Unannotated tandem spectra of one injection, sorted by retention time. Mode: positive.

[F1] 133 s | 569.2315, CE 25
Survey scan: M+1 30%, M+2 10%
99.0174:32 104.0414:28 270.8536:39 483.7485:38 526.7433:34 569.2298:100

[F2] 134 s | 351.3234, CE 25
79.9914:1 90.9776:1 102.1283:4 103.0969:1 166.1711:1 255.0288:1 295.2603:3 351.3231:100

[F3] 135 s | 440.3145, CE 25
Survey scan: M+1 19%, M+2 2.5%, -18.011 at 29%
77.1312:28 82.4007:34 90.0139:30 97.4800:100 99.0677:29 119.1711:30 153.2077:29 178.3664:29 356.1005:31

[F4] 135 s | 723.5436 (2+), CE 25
87.0450:25 97.4826:96 101.0966:26 108.0862:42 112.6341:21 115.0757:38 117.0915:100 175.1333:96 200.0077:22 200.5756:22 233.1747:36 564.2862:22 999.9655:22 1258.8361:22

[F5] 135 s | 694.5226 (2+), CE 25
87.0448:36 97.4846:65 115.0756:61 117.0914:100 175.1332:74 212.4361:27 233.1741:42 698.7327:30 1078.0627:32 1319.6683:31

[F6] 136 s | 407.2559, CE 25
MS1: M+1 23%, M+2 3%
95.0853:5 127.0159:91 165.0312:100 183.0425:15 218.8011:5 361.3280:12 407.2570:65

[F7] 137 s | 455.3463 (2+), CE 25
76.5318:29 89.0602:44 97.4805:30 106.8163:29 120.0794:26 143.2130:29 164.1259:26 201.9739:29 217.1281:27 252.4382:28 580.1275:100 610.9354:33

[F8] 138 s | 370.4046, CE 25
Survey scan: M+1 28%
86.0294:1 100.1075:1 166.1070:1 296.1617:1 370.4047:100

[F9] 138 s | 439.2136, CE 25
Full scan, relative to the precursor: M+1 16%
88.1127:42 102.1283:100 267.2878:10 283.2577:7

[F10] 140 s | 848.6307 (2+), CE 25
82.1568:11 87.0445:16 89.0604:100 96.5712:13 97.4820:43 103.0856:11 117.0914:28 133.0862:64 177.1128:14 226.5668:11 233.1751:11 360.1028:13 751.3505:12 1501.7976:16

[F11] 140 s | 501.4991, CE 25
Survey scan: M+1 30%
90.9357:11 124.1051:11 131.0794:9 200.2012:30 228.2331:100 256.2633:91 380.0283:11

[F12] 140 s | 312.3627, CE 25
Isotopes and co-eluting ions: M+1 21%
92.5910:2 97.4805:5 128.1892:2 312.3622:100

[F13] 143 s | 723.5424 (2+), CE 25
87.0448:33 97.4821:41 99.0809:37 108.0866:23 115.0759:45 117.0914:100 157.1228:35 175.1330:58 233.1748:46 338.0152:23 349.2603:26 407.3019:30 855.2112:22 902.8989:22

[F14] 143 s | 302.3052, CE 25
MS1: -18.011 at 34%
80.0407:5 109.0872:4 183.2274:5 266.7564:5 302.3050:100

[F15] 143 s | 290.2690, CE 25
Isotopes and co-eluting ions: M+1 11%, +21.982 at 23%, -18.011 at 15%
112.0517:6 242.2477:12 252.0441:6 290.2686:100

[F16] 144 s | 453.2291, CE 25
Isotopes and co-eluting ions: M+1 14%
94.8838:3 102.1283:100 179.0200:3 287.1954:3 316.8702:7

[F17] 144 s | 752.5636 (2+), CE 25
87.0450:25 88.9076:14 97.4795:28 97.4860:29 108.0860:18 115.0759:57 117.0917:100 144.1173:14 175.1328:77 233.1752:38 281.5340:15 462.2176:15 1134.2628:21

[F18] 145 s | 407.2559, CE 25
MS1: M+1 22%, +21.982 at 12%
127.0160:100 165.0313:86 205.9368:28 361.3274:64 407.2597:35

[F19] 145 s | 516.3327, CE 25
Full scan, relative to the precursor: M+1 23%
102.1283:100 325.8900:26 419.4507:24 507.3799:21

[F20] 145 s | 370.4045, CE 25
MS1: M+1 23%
114.8395:1 142.9278:1 173.1114:1 185.9873:1 317.2277:1 370.4046:100

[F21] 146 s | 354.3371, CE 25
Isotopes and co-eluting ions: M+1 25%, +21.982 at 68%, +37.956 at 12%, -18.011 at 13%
83.0871:39 116.0534:65 156.0162:37 174.0350:36 223.1056:35 330.9194:100 336.3264:100 354.3362:100

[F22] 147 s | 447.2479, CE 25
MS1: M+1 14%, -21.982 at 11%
148.9975:88 209.2070:47 313.8457:51 447.2465:100

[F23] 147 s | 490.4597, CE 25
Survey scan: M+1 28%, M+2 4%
140.1436:15 196.0421:2 240.2052:2 286.0308:2 289.6891:2 310.8735:2 351.3238:40 377.3390:8 435.2673:2 490.4595:100

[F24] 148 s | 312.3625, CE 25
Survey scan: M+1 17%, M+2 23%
84.0279:3 225.7748:3 287.8288:3 312.3622:100

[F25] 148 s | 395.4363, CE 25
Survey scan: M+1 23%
94.3763:4 97.4798:11 112.2726:4 386.8913:9 395.4373:100

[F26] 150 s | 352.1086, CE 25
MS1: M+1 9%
102.1283:100 124.8570:9 142.1138:8 207.0464:8

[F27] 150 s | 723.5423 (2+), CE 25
97.4803:28 101.0961:27 108.0866:32 117.0912:100 175.1330:68 177.7523:24 215.4221:28 233.1751:39 332.5701:26 450.5210:22 1042.9878:25 1149.1096:25 1151.3671:24 1223.6641:29

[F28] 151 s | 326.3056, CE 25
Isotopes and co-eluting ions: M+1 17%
95.0384:29 243.0588:27 247.9733:27 268.2996:40 326.3047:100

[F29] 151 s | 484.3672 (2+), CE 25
89.0603:60 97.4816:77 122.1873:45 133.0860:64 273.1974:39 580.0751:87 580.1674:100

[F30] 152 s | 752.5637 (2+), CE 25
87.0448:30 97.4812:41 99.0811:18 108.0863:45 115.0760:57 117.0914:100 137.1064:16 157.1230:29 175.1329:83 233.1739:30 349.2588:17 402.0576:13 686.3784:15 1489.8838:16

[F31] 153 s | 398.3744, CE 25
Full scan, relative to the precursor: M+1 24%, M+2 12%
93.4092:25 97.4825:100 100.8167:28 125.4719:23 218.1944:23

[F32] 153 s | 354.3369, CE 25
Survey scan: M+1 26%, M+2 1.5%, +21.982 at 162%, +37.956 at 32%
81.0704:41 83.0864:89 95.0860:40 97.1018:100 109.1015:35 111.1174:80 123.1174:28 163.1484:19 175.1479:20 301.2889:28 319.2997:61 330.9203:38 336.3282:30 354.3362:57

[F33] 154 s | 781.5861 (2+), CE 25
76.4404:22 87.0447:55 97.4823:89 101.0963:23 115.0755:47 117.0915:100 157.1220:23 175.1332:87 233.1757:55 733.5507:24 1040.8358:27 1360.1560:24 1367.1167:28 1423.4728:24

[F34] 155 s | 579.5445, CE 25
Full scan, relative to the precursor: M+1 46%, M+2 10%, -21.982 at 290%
81.0316:3 97.8554:3 139.1686:3 248.2622:3 579.5439:100

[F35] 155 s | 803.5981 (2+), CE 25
84.8046:32 97.4847:43 115.0756:89 117.0915:79 122.3562:29 123.1339:29 175.1329:77 241.6842:29 289.5879:33 580.1634:100 1158.1735:39 1257.8344:40

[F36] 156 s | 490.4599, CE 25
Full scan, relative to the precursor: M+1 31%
140.1434:13 140.1864:8 325.0833:10 351.3222:32 377.3405:13 469.9900:11 490.4586:100

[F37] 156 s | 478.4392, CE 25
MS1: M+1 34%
127.8840:5 375.0758:5 478.4387:100

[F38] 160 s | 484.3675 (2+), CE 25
89.0601:90 92.9304:41 97.4835:36 101.6808:31 111.1263:27 132.0044:30 133.0860:39 222.1444:26 414.2525:27 431.5222:30 469.1842:27 559.4203:28 580.1411:100 921.0316:33

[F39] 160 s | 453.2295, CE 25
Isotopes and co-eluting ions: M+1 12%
92.9369:3 102.1283:100 133.0860:4 226.2428:4 316.8691:6 351.2942:3 353.6653:4 364.0174:4

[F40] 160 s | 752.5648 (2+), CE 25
87.0449:51 97.4809:84 99.0810:42 101.0969:41 108.0862:45 115.0758:87 117.0913:100 124.3311:27 157.1221:38 175.1333:84 184.0738:26 233.1747:78 269.1267:26 947.1866:30

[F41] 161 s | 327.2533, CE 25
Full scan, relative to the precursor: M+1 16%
89.0602:92 127.1120:75 134.1210:58 217.1939:55 231.8296:47 299.3487:54 310.9998:49 327.2512:100

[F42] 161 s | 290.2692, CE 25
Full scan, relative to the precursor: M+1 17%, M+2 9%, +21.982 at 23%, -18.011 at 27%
90.9773:7 104.9848:6 242.2478:15 290.2675:100

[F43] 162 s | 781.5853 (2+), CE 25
87.0447:31 97.4838:13 99.0811:23 101.0965:22 108.0858:28 115.0757:36 117.0912:100 137.1062:13 157.1226:20 175.1326:68 233.1743:29 291.2175:11 425.3065:12 1407.1595:11

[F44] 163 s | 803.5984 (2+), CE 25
87.0447:42 87.9046:38 97.4835:67 98.4908:38 117.0914:100 175.1321:77 233.1755:46 304.1849:36 483.5174:36 580.1174:71 580.2123:72 1203.2764:46 1371.6855:45 1487.0883:51

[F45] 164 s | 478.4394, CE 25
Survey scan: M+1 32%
91.0467:4 96.0920:4 108.0220:4 116.0556:5 478.4397:100

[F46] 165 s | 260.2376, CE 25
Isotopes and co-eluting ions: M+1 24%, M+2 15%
96.9451:3 102.0863:3 260.2375:100

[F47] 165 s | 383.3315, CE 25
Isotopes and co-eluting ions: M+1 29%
97.4804:11 383.3309:100

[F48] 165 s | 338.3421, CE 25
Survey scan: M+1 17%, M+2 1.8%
81.0707:30 83.0861:30 85.1017:17 88.1127:37 95.0861:25 97.1018:31 109.1013:17 111.0815:19 111.1168:22 135.1172:25 149.1330:17 303.3048:38 321.3174:37 338.3413:100

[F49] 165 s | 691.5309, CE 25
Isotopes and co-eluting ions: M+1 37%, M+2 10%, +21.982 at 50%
286.3066:1 365.1287:1 379.2625:2 453.3009:3 467.7840:1 573.2485:1 606.9788:1 691.5305:100

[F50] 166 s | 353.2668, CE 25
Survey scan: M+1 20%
79.0033:17 115.1149:16 177.0697:18 239.2645:17 353.2686:100

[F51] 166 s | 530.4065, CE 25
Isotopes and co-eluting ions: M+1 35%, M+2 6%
104.1076:8 118.8359:3 184.0739:11 228.2322:58 293.1862:3 306.2335:3 310.1412:3 316.1717:3 439.8972:3 493.8231:3 530.4065:100

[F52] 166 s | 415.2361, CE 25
91.0546:1 119.0860:100 133.0650:1 295.1955:1 313.2050:11 331.2160:4 336.2204:2 369.2344:2 398.8018:1 415.2368:2

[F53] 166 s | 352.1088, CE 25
77.5945:19 87.3819:20 94.6465:19 97.3566:19 97.4840:32 102.1285:100 105.6070:22 138.6087:17

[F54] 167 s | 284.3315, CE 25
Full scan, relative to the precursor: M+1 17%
164.9305:5 284.3310:100

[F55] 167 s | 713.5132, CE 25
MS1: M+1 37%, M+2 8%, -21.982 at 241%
89.8806:2 137.9726:1 164.0636:2 301.2132:7 347.1487:2 401.2435:2 435.2897:2 447.4359:2 713.5119:100

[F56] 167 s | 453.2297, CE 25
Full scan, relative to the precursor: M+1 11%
102.1283:100 257.8887:6 316.8705:8 323.1501:6 432.6537:6

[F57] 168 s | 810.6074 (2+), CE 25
87.0444:33 97.4835:26 99.0809:22 101.0966:19 115.0755:43 117.0914:100 137.1070:13 157.1223:27 175.1331:52 212.5859:11 233.1745:26 632.9711:12 927.9561:14 928.1503:12

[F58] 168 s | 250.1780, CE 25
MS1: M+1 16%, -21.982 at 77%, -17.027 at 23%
164.9312:3 250.1779:100

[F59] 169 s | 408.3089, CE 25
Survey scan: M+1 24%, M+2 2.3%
81.0193:100 94.0269:30 108.0425:6 136.0739:8 150.0892:16 164.1051:16 178.1205:14 192.1365:12 206.1517:12 221.1756:26 236.1622:9 248.1627:12 250.1778:100 266.1729:24

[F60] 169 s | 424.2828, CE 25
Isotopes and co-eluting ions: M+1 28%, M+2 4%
89.0601:55 96.9931:100 100.0118:47 208.0415:43 208.7796:47 237.1497:89 239.1494:62 307.7268:43 317.8575:50 383.2109:59

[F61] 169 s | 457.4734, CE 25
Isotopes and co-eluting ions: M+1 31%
124.0710:2 212.2370:9 228.2084:2 228.2323:100 228.2551:5 256.2635:100 366.2304:2 457.4725:32

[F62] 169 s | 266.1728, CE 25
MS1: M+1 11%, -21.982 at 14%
220.1665:3 266.1728:100

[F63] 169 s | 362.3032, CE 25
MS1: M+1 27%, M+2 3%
86.4848:2 97.4808:4 106.1814:2 107.3061:2 166.6591:2 189.4768:2 362.3028:100

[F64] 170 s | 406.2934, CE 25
123.9516:2 171.1094:2 248.1622:53 266.1729:100 266.1953:1 266.2029:3 287.1310:3 360.3239:29 388.2958:2

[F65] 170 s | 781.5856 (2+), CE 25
81.0707:13 87.0445:32 97.4836:12 99.0812:26 101.0968:15 108.0863:32 115.0758:53 117.0913:100 157.1224:27 175.1327:64 233.1751:41 233.6765:13 278.2787:10 424.4252:11

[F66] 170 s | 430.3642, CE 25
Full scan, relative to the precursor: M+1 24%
174.1495:87 274.3309:79 283.1312:65 297.2776:100

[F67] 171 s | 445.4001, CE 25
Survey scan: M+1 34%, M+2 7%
218.5461:100 441.4821:93

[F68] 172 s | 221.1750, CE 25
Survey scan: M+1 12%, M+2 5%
81.0192:75 90.9773:100 94.0270:56 95.0859:8 98.9258:6 102.0925:6 108.0426:16 136.0734:9 147.1153:9 150.0337:6 150.0893:16 192.1352:11

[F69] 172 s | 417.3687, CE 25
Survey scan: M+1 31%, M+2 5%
119.0857:100 121.0926:32 141.8749:33 228.1954:44 238.0473:37 335.8328:35 387.8911:38

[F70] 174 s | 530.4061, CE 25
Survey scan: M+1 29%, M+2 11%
85.0302:4 104.1072:16 140.9035:4 184.0733:15 228.2321:48 530.4065:100

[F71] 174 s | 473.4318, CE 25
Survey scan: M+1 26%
88.1128:100 120.0173:48 359.2107:55 418.0782:54 471.4616:56

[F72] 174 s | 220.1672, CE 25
90.9773:45 220.1689:100

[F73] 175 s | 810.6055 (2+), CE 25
87.0447:26 97.0657:10 97.4838:15 99.0810:14 101.0969:14 108.0862:31 115.0757:46 117.0914:100 137.1071:17 157.1224:20 175.1334:42 233.1756:37 979.4764:10 1488.0857:10

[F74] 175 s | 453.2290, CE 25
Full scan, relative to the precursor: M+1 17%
81.2491:4 102.1283:100 400.8097:5

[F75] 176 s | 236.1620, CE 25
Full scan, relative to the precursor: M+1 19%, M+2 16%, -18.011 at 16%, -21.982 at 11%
81.2000:8 94.4088:7 97.4816:16 177.7739:7 186.4239:8 236.1637:100

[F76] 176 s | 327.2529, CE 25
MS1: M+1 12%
85.0570:62 89.0603:72 118.9972:47 151.8134:46 188.2015:43 247.9362:40 327.2526:100

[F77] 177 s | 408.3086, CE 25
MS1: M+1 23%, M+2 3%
81.0193:100 94.0271:29 108.0426:8 136.0734:5 150.0892:12 164.1049:11 178.1201:11 192.1359:7 206.1515:7 221.1752:25 236.1623:6 248.1617:8 250.1779:77 266.1725:28

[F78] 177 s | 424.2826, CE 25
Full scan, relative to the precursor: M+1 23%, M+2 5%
89.0601:39 96.9929:100 96.9985:29 220.9345:32 237.1494:51 266.1513:61

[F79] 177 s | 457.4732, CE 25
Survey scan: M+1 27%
102.0922:2 117.8432:2 145.0012:2 200.2011:4 215.8194:2 224.9949:2 228.2323:100 256.2416:2 256.2636:95 284.2953:6 408.1110:2 410.2812:2 447.9768:2 457.4729:33

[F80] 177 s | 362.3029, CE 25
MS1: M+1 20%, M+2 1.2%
97.4818:5 162.6303:2 168.4839:2 182.0163:2 266.6381:2 362.3030:100

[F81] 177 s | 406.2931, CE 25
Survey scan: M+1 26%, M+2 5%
209.8716:3 248.1625:47 260.9890:3 266.1728:100 307.6961:3 360.3237:43

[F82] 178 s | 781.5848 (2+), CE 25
87.0448:41 97.4832:53 99.0808:32 115.0758:49 117.0914:100 137.1073:27 157.1237:29 175.1333:94 210.2242:26 233.1755:60 496.3951:28 762.2351:27 1205.0945:29 1263.7700:28

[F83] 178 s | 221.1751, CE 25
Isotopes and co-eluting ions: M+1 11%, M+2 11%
81.0192:30 81.0705:8 90.9773:100 94.0270:25 133.1012:9 164.1060:8 203.1789:9

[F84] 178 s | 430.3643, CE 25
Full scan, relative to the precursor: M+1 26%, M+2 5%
97.4810:100 369.1530:69 375.1469:81

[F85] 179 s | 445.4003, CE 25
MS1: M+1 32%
136.0128:77 163.1261:100 186.8382:79 256.9231:82 276.6913:76 320.2249:83 440.7636:90

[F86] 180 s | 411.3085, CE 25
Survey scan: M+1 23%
78.5447:3 97.4808:9 206.0553:3 213.4697:3 320.8938:4 411.3086:100

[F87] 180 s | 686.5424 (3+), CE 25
75.0418:17 89.0604:100 91.8201:16 97.4802:47 133.0863:53 177.1117:26 216.2969:15 279.1223:28 431.0833:22 445.1302:17 445.1845:68 515.9526:17 861.5195:17 1327.9148:22

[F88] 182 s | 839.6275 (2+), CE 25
87.0446:37 97.4825:28 99.0811:30 101.0964:24 108.0861:47 115.0756:55 115.4067:16 117.0913:100 157.1228:35 175.1327:59 191.9469:16 233.1758:47 560.4368:17 1436.5703:20

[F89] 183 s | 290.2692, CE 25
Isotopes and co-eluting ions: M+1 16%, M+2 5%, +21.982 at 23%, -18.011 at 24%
90.9775:6 95.8946:4 186.9100:5 193.0943:5 242.2476:14 290.2685:100

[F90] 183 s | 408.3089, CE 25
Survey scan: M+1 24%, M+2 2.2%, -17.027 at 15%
81.0193:100 94.0270:67 214.8135:56 338.9124:59

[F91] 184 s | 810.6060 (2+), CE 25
87.0447:24 97.4819:16 99.0811:32 101.0967:24 108.0862:41 115.0759:59 117.0913:100 137.1071:19 157.1228:26 175.1330:68 227.2006:19 233.1759:38 291.2165:15 367.2692:16

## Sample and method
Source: Homo sapiens
Instrument: Thermo Q Exactive Orbitrap
This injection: a blank or control run
Medium: DMEM with 10% fetal bovine serum
Genotype: control shRNA (shNC)
Strain: RCC4
Extract: methanol-chloroform lipid extraction
Method: positive ion mode
Material: renal cancer cells
Study: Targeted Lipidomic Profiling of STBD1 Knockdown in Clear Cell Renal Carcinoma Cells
